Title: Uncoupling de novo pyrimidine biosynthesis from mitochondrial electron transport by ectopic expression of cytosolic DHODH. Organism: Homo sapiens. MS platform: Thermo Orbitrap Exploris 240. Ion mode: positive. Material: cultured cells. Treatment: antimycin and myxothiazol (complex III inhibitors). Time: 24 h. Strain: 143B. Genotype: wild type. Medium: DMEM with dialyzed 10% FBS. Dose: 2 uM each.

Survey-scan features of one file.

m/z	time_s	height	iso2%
171.149	22	6.4e5	-
329.005	22	3.0e5	-
217.107	22	2.3e5	-
170.096	22	1.1e5	-
371.316	22	9.4e4	-
234.077	31	1.0e6	-
190.107	31	5.4e5	-
234.077	35	1.0e6	-
234.077	39	1.0e6	-
212.092	53	8.6e4	-
445.165	62	1.0e5	-
571.263	64	1.4e5	-
237.087	65	2.8e5	-
652.344	65	2.5e5	-
61.031	65	1.8e5	-
638.329	65	1.7e5	-
492.323	65	1.3e5	-
812.543	65	1.1e5	-
762.528	65	1.0e5	-
836.544	65	1.0e5	-
507.234	66	7.5e5	-
618.400	66	5.0e5	-
782.568	66	4.1e5	-
790.559	66	2.8e5	-
460.294	66	2.6e5	-
297.108	66	1.9e5	-
456.195	66	1.7e5	-
624.313	66	1.5e5	-
505.326	66	1.5e5	-
122.302	66	1.5e5	-
556.441	66	1.3e5	-
788.544	66	1.2e5	-
371.101	66	1.2e5	-
636.398	66	1.2e5	-
748.528	66	1.2e5	-
84.510	66	1.1e5	-
684.203	66	1.1e5	-
453.341	66	1.1e5	-
204.123	66	8.6e4	-
732.554	67	8.2e5	-
